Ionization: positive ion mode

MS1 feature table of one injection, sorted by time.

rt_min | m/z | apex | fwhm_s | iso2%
3.10 | 149.933 | 3.5e1 | 2 | -
3.12 | 139.988 | 5.3e1 | 13 | -
3.12 | 140.997 | 5.3e1 | 13 | -
3.12 | 764.053 | 5.1e1 | 3 | -
3.13 | 186.957 | 6.8e1 | 5 | -
3.13 | 339.984 | 6.1e1 | 3 | -
3.13 | 389.001 | 5.8e1 | 3 | -
3.13 | 189.077 | 5.2e1 | 4 | -
3.13 | 154.027 | 5.1e1 | 3 | -
3.13 | 626.059 | 4.8e1 | 2 | -
3.13 | 382.016 | 4.6e1 | 4 | -
3.14 | 485.156 | 7.4e1 | 4 | -
3.14 | 425.046 | 5.7e1 | 3 | -
3.15 | 191.031 | 5.8e1 | 4 | -
3.17 | 307.168 | 1.3e2 | 3 | -
3.17 | 117.961 | 9.2e1 | 14 | -
3.17 | 128.953 | 5.5e1 | 13 | -
3.17 | 297.085 | 3.8e1 | 8 | -
3.18 | 149.021 | 3.4e1 | 7 | -
3.19 | 113.965 | 1.0e2 | 15 | -
3.19 | 101.966 | 4.9e1 | 13 | -
3.20 | 141.960 | 1.1e2 | 13 | -
3.20 | 184.985 | 1.0e2 | 14 | -
3.20 | 186.960 | 1.0e2 | 5 | -
3.20 | 231.172 | 3.5e1 | 2 | -
3.21 | 149.935 | 5.3e1 | 9 | -
3.21 | 137.965 | 3.8e1 | 14 | -
3.22 | 182.960 | 3.8e1 | 13 | -
3.22 | 382.843 | 3.4e1 | 6 | -
3.23 | 154.967 | 5.4e1 | 14 | -
3.24 | 140.953 | 6.3e1 | 14 | -
3.24 | 145.955 | 6.2e1 | 8 | -
3.24 | 100.012 | 4.8e1 | 12 | -
3.24 | 130.969 | 4.5e1 | 13 | -
3.26 | 101.010 | 3.6e1 | 7 | -
3.26 | 176.970 | 6.6e1 | 5 | -
3.26 | 236.993 | 3.7e1 | 2 | -
3.27 | 279.132 | 5.1e1 | 3 | -
3.27 | 256.999 | 4.0e1 | 2 | -
3.27 | 297.080 | 3.7e1 | 9 | -
3.27 | 101.507 | 3.3e1 | 14 | -
3.28 | 111.018 | 6.1e1 | 5 | -
3.28 | 138.981 | 5.8e1 | 4 | -
3.28 | 149.023 | 3.5e1 | 6 | -
3.30 | 114.093 | 5.1e1 | 3 | -
3.31 | 310.025 | 1.1e2 | 4 | -
3.31 | 236.099 | 3.2e1 | 3 | -
3.31 | 1047.149 | 1.1e2 | 3 | -
3.31 | 965.189 | 1.1e2 | 3 | 36
3.31 | 379.988 | 1.1e2 | 4 | -
3.31 | 1040.142 | 1.0e2 | 3 | -
3.31 | 255.113 | 8.2e1 | 4 | -
3.31 | 377.990 | 7.4e1 | 5 | -
3.31 | 803.137 | 6.9e1 | 2 | -
3.31 | 532.071 | 6.7e1 | 5 | -
3.31 | 516.086 | 6.6e1 | 3 | -
3.31 | 721.186 | 6.3e1 | 3 | -
3.31 | 376.990 | 5.9e1 | 5 | -
3.31 | 589.042 | 5.6e1 | 5 | -
3.31 | 1036.144 | 5.5e1 | 2 | 63
3.31 | 573.161 | 5.3e1 | 3 | -
3.31 | 576.212 | 4.8e1 | 3 | -
3.31 | 396.150 | 4.5e1 | 3 | -
3.31 | 463.079 | 4.4e1 | 3 | -
3.31 | 378.986 | 4.1e1 | 5 | -
3.31 | 190.050 | 3.3e1 | 3 | -
3.32 | 436.140 | 9.6e1 | 4 | -
3.32 | 556.123 | 9.1e1 | 2 | -
3.32 | 136.112 | 8.0e1 | 2 | -
3.32 | 373.987 | 6.0e1 | 5 | -
3.32 | 800.126 | 5.7e1 | 3 | -
3.32 | 375.988 | 5.6e1 | 5 | -
3.32 | 1035.154 | 4.3e1 | 3 | -
3.32 | 1491.211 | 3.3e1 | 3 | -
3.33 | 712.089 | 6.4e1 | 3 | -
3.33 | 1002.087 | 4.8e1 | 4 | -
3.33 | 543.037 | 4.2e1 | 5 | -
3.34 | 623.171 | 8.8e1 | 3 | -
3.34 | 753.106 | 5.1e1 | 2 | -
3.34 | 514.086 | 3.5e1 | 4 | -
3.35 | 259.124 | 7.6e1 | 2 | -
3.35 | 401.097 | 4.5e1 | 4 | -
3.35 | 546.029 | 4.1e1 | 4 | -
3.35 | 352.088 | 3.6e1 | 4 | -
3.36 | 502.982 | 1.1e2 | 5 | -
3.36 | 422.021 | 8.5e1 | 4 | -
3.36 | 239.048 | 4.2e1 | 5 | -
3.36 | 354.011 | 3.4e1 | 5 | -
3.40 | 141.960 | 8.6e1 | 5 | -
3.40 | 297.084 | 3.5e1 | 6 | -
3.41 | 140.994 | 5.8e1 | 3 | -
3.41 | 120.045 | 5.6e1 | 4 | -
3.42 | 140.998 | 3.7e1 | 5 | -
3.43 | 138.981 | 6.6e1 | 16 | -
3.46 | 145.955 | 6.5e1 | 16 | -
3.48 | 457.113 | 5.4e1 | 4 | -
3.48 | 125.966 | 4.3e1 | 22 | -
3.48 | 457.107 | 5.7e1 | 4 | -
3.49 | 757.225 | 8.5e1 | 2 | -
3.49 | 366.175 | 5.3e1 | 3 | -
3.51 | 184.986 | 9.0e1 | 13 | -
3.51 | 384.844 | 3.2e1 | 14 | -
3.53 | 611.164 | 4.0e1 | 3 | -
3.53 | 114.959 | 3.5e1 | 9 | -
3.54 | 178.991 | 3.5e1 | 10 | -
3.55 | 130.159 | 6.6e1 | 3 | -
3.55 | 182.964 | 4.2e1 | 11 | -
3.57 | 130.968 | 5.5e1 | 31 | -
3.59 | 139.988 | 4.7e1 | 16 | -
3.59 | 184.986 | 9.1e1 | 22 | -
3.60 | 149.933 | 5.6e1 | 39 | -
3.60 | 128.952 | 5.1e1 | 25 | -
3.60 | 149.028 | 3.4e1 | 8 | -
3.63 | 147.934 | 5.6e1 | 10 | -
3.64 | 141.959 | 1.1e2 | 86 | -
3.64 | 137.966 | 4.4e1 | 21 | -
3.64 | 147.937 | 6.8e1 | 10 | -
3.64 | 114.962 | 4.7e1 | 9 | -
3.64 | 380.846 | 3.3e1 | 8 | -
3.65 | 145.957 | 6.3e1 | 10 | -
3.65 | 182.965 | 4.2e1 | 5 | -
3.68 | 779.184 | 1.2e2 | 3 | -
3.68 | 795.139 | 1.2e2 | 4 | -
3.68 | 836.152 | 8.9e1 | 3 | -
3.68 | 768.175 | 7.9e1 | 2 | -
3.68 | 287.056 | 7.7e1 | 2 | -
3.68 | 1536.357 | 7.3e1 | 3 | -
3.68 | 869.098 | 6.4e1 | 3 | -
3.68 | 845.139 | 6.2e1 | 3 | -
3.68 | 579.172 | 6.1e1 | 3 | -
3.68 | 1541.352 | 5.1e1 | 2 | -
3.68 | 833.117 | 5.1e1 | 3 | -
3.68 | 866.106 | 3.3e1 | 3 | -
3.68 | 571.084 | 3.2e1 | 3 | -
3.69 | 794.133 | 1.4e2 | 3 | -
3.69 | 648.078 | 1.2e2 | 3 | -
3.69 | 649.091 | 1.1e2 | 3 | -
3.69 | 532.053 | 7.4e1 | 4 | -
3.69 | 1230.242 | 6.2e1 | 4 | -
3.69 | 800.136 | 5.6e1 | 4 | -
3.69 | 844.165 | 3.9e1 | 4 | -
3.69 | 867.106 | 3.8e1 | 5 | -
3.69 | 142.993 | 3.4e1 | 9 | -
3.70 | 140.996 | 6.2e1 | 15 | -
3.72 | 125.965 | 3.7e1 | 3 | -
3.73 | 176.059 | 3.4e1 | 3 | -
3.74 | 491.998 | 1.2e2 | 4 | -
3.74 | 493.991 | 5.4e1 | 4 | -
3.74 | 521.193 | 4.1e1 | 3 | -
3.74 | 194.066 | 3.7e1 | 4 | -
3.74 | 412.039 | 3.6e1 | 4 | -
3.75 | 423.124 | 5.5e1 | 4 | -
3.75 | 507.992 | 5.0e1 | 3 | -
3.75 | 157.008 | 1.1e2 | 3 | -
3.75 | 479.995 | 8.3e1 | 4 | -
3.76 | 225.074 | 6.3e1 | 2 | -
3.77 | 177.055 | 6.0e1 | 10 | -
3.77 | 386.119 | 3.4e1 | 4 | -
3.80 | 207.141 | 6.5e1 | 2 | -
3.81 | 263.541 | 7.3e1 | 2 | -
3.81 | 189.128 | 5.3e1 | 4 | -
3.81 | 130.066 | 4.2e1 | 3 | -
3.81 | 526.085 | 3.6e1 | 2 | -
3.81 | 178.992 | 3.5e1 | 19 | -
3.81 | 264.535 | 3.5e1 | 3 | -
3.81 | 508.125 | 3.4e1 | 3 | -
3.81 | 294.092 | 4.6e1 | 4 | -
3.83 | 328.027 | 1.1e2 | 4 | -
3.83 | 233.082 | 9.3e1 | 4 | -
3.83 | 186.963 | 7.0e1 | 3 | -
3.83 | 304.004 | 5.4e1 | 2 | -
3.83 | 125.965 | 4.0e1 | 5 | -
3.87 | 161.081 | 1.1e2 | 4 | -
3.87 | 334.017 | 1.0e2 | 4 | -
3.87 | 320.149 | 9.4e1 | 3 | -
3.87 | 382.099 | 8.8e1 | 3 | -
3.87 | 538.989 | 8.4e1 | 3 | -
3.87 | 269.059 | 8.1e1 | 3 | -
3.87 | 452.030 | 7.4e1 | 4 | -
3.87 | 219.057 | 7.4e1 | 4 | -
3.87 | 415.116 | 6.9e1 | 4 | -
3.87 | 398.111 | 6.8e1 | 3 | -
3.87 | 380.106 | 6.0e1 | 3 | -
3.87 | 186.079 | 4.2e1 | 3 | -
3.87 | 508.997 | 3.4e1 | 3 | -
3.88 | 431.109 | 7.0e1 | 4 | -
3.88 | 185.071 | 4.6e1 | 4 | -
3.89 | 225.078 | 4.3e1 | 5 | -
3.90 | 207.065 | 1.1e2 | 7 | -
3.90 | 149.025 | 4.6e1 | 43 | -
3.91 | 741.225 | 9.7e1 | 4 | -
3.91 | 403.114 | 5.5e1 | 6 | -
3.92 | 182.963 | 4.1e1 | 17 | -
3.93 | 419.687 | 3.3e1 | 3 | -
3.94 | 441.117 | 5.5e1 | 3 | -
3.94 | 387.204 | 4.2e1 | 4 | -
3.94 | 178.990 | 3.6e1 | 11 | -
3.94 | 428.159 | 3.3e1 | 2 | -
3.95 | 189.127 | 8.0e1 | 3 | -
3.95 | 176.970 | 7.8e1 | 2 | -
